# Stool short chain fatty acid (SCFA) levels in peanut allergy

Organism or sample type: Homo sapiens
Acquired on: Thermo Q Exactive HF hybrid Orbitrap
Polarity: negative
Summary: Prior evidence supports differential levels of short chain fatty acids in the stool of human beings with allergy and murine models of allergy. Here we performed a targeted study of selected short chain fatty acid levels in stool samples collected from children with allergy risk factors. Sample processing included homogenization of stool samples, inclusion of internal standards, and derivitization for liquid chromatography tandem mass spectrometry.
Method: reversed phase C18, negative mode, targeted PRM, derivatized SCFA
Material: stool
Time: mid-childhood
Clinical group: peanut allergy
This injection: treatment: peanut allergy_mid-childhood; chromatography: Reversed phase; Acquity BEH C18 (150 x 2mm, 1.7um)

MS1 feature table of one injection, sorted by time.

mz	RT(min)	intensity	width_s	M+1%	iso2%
381.0887	10.28	1.1e4	4	-	-
305.0824	10.28	3.1e4	3	-	-
318.0928	10.28	2.5e4	3	-	-
235.8626	10.29	1.3e4	15	-	-
228.9603	10.29	4.6e3	15	-	-
174.9145	10.29	2.0e4	6	-	-
308.1257	10.29	1.7e4	3	-	-
276.0994	10.29	1.0e4	3	-	-
262.8515	10.29	6.0e3	4	-	-
288.9150	10.29	5.1e3	8	-	-
207.9759	10.29	4.8e3	4	-	-
248.8912	10.29	4.7e3	11	-	-
315.0741	10.30	1.2e4	3	-	-
306.0858	10.30	7.9e3	4	-	-
323.1154	10.30	2.6e4	3	26	-
386.1114	10.30	5.9e3	2	-	-
241.1447	10.31	6.0e3	8	-	-
307.8753	10.31	5.4e3	11	-	-
435.8948	10.31	5.4e3	8	-	-
369.1210	10.32	8.5e3	3	-	-
196.9461	10.32	5.9e3	5	-	-
323.9009	10.32	5.2e3	22	-	-
290.9496	10.32	5.3e3	23	-	-
185.0063	10.32	4.9e3	16	-	-
195.9242	10.32	4.7e3	1	-	-
237.9077	10.33	5.7e3	5	-	-
239.0150	10.33	5.5e3	27	-	-
217.1445	10.34	1.0e4	8	-	-
316.8877	10.34	4.8e3	8	-	-
360.9749	10.34	5.0e3	16	-	-
460.8577	10.35	5.5e3	49	-	-
263.9168	10.35	5.4e3	2	-	-
327.2182	10.35	1.4e4	3	-	-
180.9295	10.35	9.4e3	12	-	-
339.9110	10.35	7.4e3	9	-	-
386.1730	10.35	6.2e3	3	-	-
207.8781	10.35	4.9e3	18	-	-
215.0512	10.36	2.3e4	6	-	-
379.8215	10.36	4.9e3	15	-	-
216.9371	10.36	4.7e3	20	-	-
247.8867	10.36	5.5e3	6	-	-
489.8304	10.37	4.9e3	18	-	-
173.1178	10.37	1.8e4	5	-	-
174.9152	10.37	1.7e4	9	-	-
261.1892	10.37	9.3e3	2	-	-
341.1797	10.37	5.5e3	3	-	-
191.9308	10.37	5.4e3	3	-	-
289.8907	10.37	4.8e3	25	-	-
199.1337	10.37	7.4e3	11	-	-
375.8444	10.37	4.9e3	17	-	-
445.8322	10.37	4.7e3	12	-	-
249.9051	10.38	6.3e3	3	-	-
267.8872	10.38	4.9e3	5	-	-
466.8748	10.38	4.7e3	11	-	-
410.8612	10.38	4.6e3	2	-	-
226.9006	10.39	5.1e3	9	-	-
379.0805	10.39	1.1e4	3	-	-
285.2076	10.39	5.7e3	4	-	-
164.8969	10.39	4.8e3	13	-	-
174.9974	10.40	1.7e4	5	-	-
339.9117	10.40	8.1e3	14	-	-
292.8709	10.40	5.6e3	8	-	-
179.8917	10.40	4.6e3	3	-	-
415.8674	10.40	5.4e3	18	-	-
433.8374	10.40	5.4e3	40	-	-
355.8558	10.40	5.3e3	26	-	-
366.8880	10.41	4.8e3	15	-	-
411.8555	10.42	5.9e3	26	-	-
255.8224	10.42	4.8e3	10	-	-
363.8765	10.43	6.0e3	9	-	-
433.1287	10.43	7.3e3	17	-	-
327.2182	10.44	1.3e4	3	-	-
438.2155	10.45	9.6e3	3	-	-
272.9546	10.45	5.4e3	19	-	-
200.9329	10.45	5.2e3	17	-	-
397.1168	10.45	7.4e3	3	-	-
180.9300	10.45	6.1e3	2	-	-
162.9818	10.46	4.7e3	4	-	-
199.8988	10.46	8.1e3	13	-	-
257.8195	10.46	5.4e3	11	-	-
366.1444	10.46	6.8e3	17	-	-
191.1074	10.46	4.7e3	22	-	-
447.1278	10.47	1.1e4	3	-	-
221.0818	10.47	8.9e3	6	-	-
222.8859	10.47	5.7e3	16	-	-
210.9296	10.47	4.9e3	6	-	-
329.0896	10.47	1.1e4	3	-	-
257.8569	10.47	4.9e3	8	-	-
275.9065	10.49	4.9e3	18	-	-
247.8867	10.49	4.6e3	8	-	-
196.9466	10.50	8.0e3	14	-	-
325.1486	10.50	9.0e3	9	-	-
277.9068	10.50	5.4e3	22	-	-
156.8947	10.50	4.8e3	6	-	-
202.9607	10.50	4.8e3	16	-	-
365.1410	10.50	2.6e4	19	-	-
177.9517	10.50	4.8e3	12	-	-
235.9906	10.51	1.3e4	25	-	-
354.8966	10.51	4.7e3	4	-	-
261.1892	10.53	7.2e3	4	-	-
284.9324	10.53	4.9e3	33	-	-
179.8918	10.53	4.9e3	10	-	-
199.8987	10.54	6.9e3	8	-	-
243.0110	10.54	5.3e3	25	-	-
239.9351	10.54	5.0e3	4	-	-
184.8951	10.55	4.9e3	9	-	-
174.9966	10.55	1.9e4	21	-	-
280.9386	10.55	5.3e3	7	-	-
275.9065	10.55	5.0e3	8	-	-
252.8839	10.55	4.7e3	2	-	-
457.1851	10.56	1.9e4	3	-	-
313.1485	10.56	1.1e4	5	-	-
212.0199	10.56	5.9e3	13	-	-
466.8748	10.56	5.4e3	6	-	-
366.8880	10.56	4.8e3	1	-	-
164.8967	10.56	4.8e3	5	-	-
323.9009	10.57	5.5e3	21	-	-
493.1619	10.57	4.8e3	2	-	-
255.8224	10.57	4.7e3	7	-	-
299.1492	10.58	1.2e4	21	-	-
300.9196	10.58	6.3e3	8	-	-
290.1978	10.59	2.1e4	8	-	-
283.1014	10.59	1.6e4	4	-	-
181.0160	10.59	9.3e3	25	-	-
278.9715	10.59	5.1e3	15	-	-
270.0889	10.60	1.7e4	3	-	-
305.1188	10.60	1.8e4	3	29	-
207.9759	10.60	4.7e3	7	-	-
291.2007	10.61	5.7e3	20	-	-
227.1289	10.61	2.9e4	4	14	-
475.1982	10.62	4.8e3	3	-	-
329.9077	10.62	4.8e3	5	-	-
348.8598	10.62	4.8e3	2	-	-
227.9668	10.62	4.7e3	7	-	-
456.8797	10.62	4.6e3	14	-	-
215.0097	10.63	1.9e4	1	-	-
297.0476	10.63	6.4e3	3	-	-
315.0583	10.63	7.4e3	2	-	-
329.2339	10.64	7.9e3	4	-	-
166.9260	10.64	6.4e3	26	-	-
347.1003	10.65	1.1e4	3	-	-
320.0812	10.65	5.5e3	2	-	-
468.8975	10.65	4.9e3	8	-	-
196.9465	10.66	6.1e3	7	-	-
397.2273	10.66	5.8e3	14	-	-
354.8968	10.66	5.5e3	5	-	-
277.9068	10.66	4.7e3	8	-	-
242.8749	10.67	9.3e3	16	-	-
234.0522	10.67	7.2e3	2	-	-
285.9926	10.67	5.8e3	7	-	-
249.9051	10.67	4.8e3	16	-	-
445.8322	10.68	6.1e3	25	-	-
358.8615	10.68	5.5e3	2	-	-
171.0194	10.68	5.4e3	1	-	-
345.1723	10.68	6.8e3	22	-	-
362.1730	10.70	4.9e3	3	-	-
185.0063	10.70	4.8e3	19	-	-
454.1492	10.71	6.3e3	2	-	-
211.1337	10.71	4.9e3	3	-	-
312.8367	10.71	4.8e3	3	-	-
255.1514	10.71	2.4e4	3	-	-
152.0220	10.71	6.5e3	2	-	-
228.9636	10.71	5.5e3	35	-	-
218.0570	10.72	6.6e3	2	-	-
354.9579	10.72	5.2e3	13	-	-
334.9119	10.72	4.8e3	5	-	-
191.9309	10.72	4.8e3	5	-	-
283.9473	10.73	5.5e3	5	-	-
211.0974	10.73	5.3e3	31	-	-
355.8621	10.73	4.8e3	8	-	-
422.1843	10.73	2.7e4	3	21	-
201.9321	10.73	6.0e3	24	-	-
363.8892	10.73	5.1e3	3	-	-
379.8215	10.73	4.9e3	12	-	-
239.1290	10.73	4.7e3	11	-	-
410.8611	10.74	5.8e3	11	-	-
288.0939	10.74	5.5e3	3	-	-
360.9749	10.74	4.8e3	18	-	-
348.8598	10.74	4.7e3	3	-	-
286.0968	10.75	2.0e4	3	-	-
168.9197	10.75	5.0e3	11	-	-
313.1159	10.75	2.5e4	3	-	-
339.9120	10.75	7.5e3	12	-	-
296.1255	10.76	6.4e3	3	-	-
347.0110	10.76	4.6e3	3	-	-
315.1818	10.76	7.1e3	3	-	-
363.8765	10.76	5.8e3	18	-	-
235.8610	10.77	1.2e4	12	-	-
226.9008	10.77	5.0e3	4	-	-
334.9119	10.77	4.6e3	10	-	-
436.1020	10.77	9.7e3	2	-	-
196.9465	10.77	7.5e3	8	-	-
154.9180	10.78	5.4e3	3	-	-
339.9111	10.79	7.5e3	5	-	-
416.8475	10.79	5.1e3	12	-	-
249.9051	10.79	4.8e3	13	-	-
174.9967	10.80	1.8e4	5	-	-
235.9906	10.80	1.2e4	5	-	-
181.0160	10.80	8.6e3	5	-	-
380.9235	10.80	4.6e3	3	-	-
